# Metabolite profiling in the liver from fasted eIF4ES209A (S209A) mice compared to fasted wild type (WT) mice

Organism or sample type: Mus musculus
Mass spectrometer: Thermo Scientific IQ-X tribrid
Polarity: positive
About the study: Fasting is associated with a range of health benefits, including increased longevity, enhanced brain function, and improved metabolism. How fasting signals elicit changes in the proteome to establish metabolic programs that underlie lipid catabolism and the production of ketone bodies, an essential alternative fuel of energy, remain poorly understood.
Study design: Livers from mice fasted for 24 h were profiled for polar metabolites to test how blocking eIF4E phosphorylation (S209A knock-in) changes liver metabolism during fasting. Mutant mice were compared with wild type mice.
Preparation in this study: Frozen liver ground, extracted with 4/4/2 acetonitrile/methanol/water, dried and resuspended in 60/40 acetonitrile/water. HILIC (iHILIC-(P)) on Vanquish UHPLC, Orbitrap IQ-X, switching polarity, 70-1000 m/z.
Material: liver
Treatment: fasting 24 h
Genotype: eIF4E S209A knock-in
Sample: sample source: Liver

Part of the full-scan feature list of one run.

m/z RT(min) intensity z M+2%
783.579 9.84 6.8e4 - -
375.054 9.84 6.1e4 - -
353.072 9.84 5.8e4 - -
137.046 9.84 5.1e4 - -
212.080 9.84 4.4e4 - -
758.568 9.84 4.0e4 - -
123.060 9.84 3.2e4 - -
212.107 9.87 8.9e4 - -
212.105 9.87 7.8e4 - -
144.066 9.87 4.9e4 - -
758.204 9.87 4.6e4 - -
903.780 9.87 4.5e4 - -
783.479 9.87 4.0e4 - -
270.149 9.87 3.6e4 - -
979.054 9.87 3.5e4 - -
423.184 9.87 3.0e4 - -
330.204 9.87 3.0e4 - -
444.033 9.89 1.9e5 - -
134.045 9.89 1.7e5 - -
291.083 9.89 1.5e5 - -
903.898 9.89 9.5e4 - -
590.090 9.89 9.1e4 - -
940.174 9.89 7.6e4 - -
870.346 9.89 6.3e4 - -
557.613 9.89 5.2e4 - -
167.082 9.89 3.7e4 - -
125.090 9.89 3.7e4 - -
196.081 9.89 3.3e4 - -
397.166 9.89 3.2e4 - -
292.103 9.92 4.7e5 - -
227.116 9.92 2.6e5 - -
209.096 9.92 1.3e5 - -
258.110 9.92 1.1e5 - -
107.053 9.92 1.1e5 - -
212.086 9.92 1.0e5 - -
102.055 9.92 5.0e4 - -
810.703 9.92 4.9e4 - -
349.075 9.92 4.7e4 - -
904.052 9.92 4.3e4 - -
297.160 9.92 3.4e4 - -
218.139 9.92 3.0e4 - -
711.127 9.94 2.1e5 1 -
247.094 9.94 1.5e5 - -
939.932 9.94 7.4e4 - -
277.104 9.94 5.1e4 - -
839.262 9.94 3.7e4 - -
940.297 9.94 3.2e4 - -
333.086 9.94 3.0e4 - -
621.571 9.97 1.3e5 - -
709.650 9.97 1.2e5 1 -
710.509 9.97 9.1e4 - -
621.195 9.97 8.2e4 - -
827.757 9.97 7.0e4 - -
783.612 9.97 5.5e4 - -
260.186 9.97 3.6e4 - -
242.175 9.97 3.1e4 - -
709.936 10.00 4.5e5 - -
710.079 10.00 4.5e5 - -
709.793 10.00 3.8e5 1 -
828.091 10.00 2.5e5 3 -
669.080 10.00 2.4e5 1 47
710.365 10.00 2.0e5 - -
621.320 10.00 1.9e5 - -
827.923 10.00 1.9e5 3 -
484.118 10.00 1.9e5 1 -
120.066 10.00 1.5e5 - -
621.446 10.00 1.4e5 - -
621.696 10.00 1.1e5 - -
568.138 10.00 7.9e4 - -
153.288 10.00 7.9e4 - -
153.292 10.00 5.5e4 - -
550.128 10.00 5.3e4 - -
565.139 10.00 4.9e4 - -
179.049 10.00 4.3e4 - -
154.086 10.00 3.7e4 - -
710.222 10.02 3.8e5 - -
635.141 10.02 2.0e5 1 -
194.118 10.02 1.0e5 - -
408.235 10.02 9.1e4 - -
263.088 10.02 9.0e4 - -
903.859 10.02 8.0e4 - -
979.012 10.02 6.9e4 - -
613.206 10.02 6.5e4 - -
292.202 10.02 5.6e4 - -
660.774 10.02 4.6e4 - -
993.506 10.02 4.0e4 - -
939.849 10.02 3.9e4 - -
651.114 10.02 3.9e4 - -
288.194 10.02 3.7e4 - -
979.347 10.02 3.7e4 - -
621.069 10.02 3.7e4 - -
993.907 10.02 3.6e4 - -
660.917 10.02 3.2e4 - -
556.138 10.05 3.0e5 1 -
979.181 10.05 9.8e4 - -
249.072 10.05 5.0e4 - -
355.020 10.05 4.8e4 - -
245.077 10.05 4.0e4 - -
268.060 10.07 3.5e4 - -
221.150 10.10 1.8e5 - -
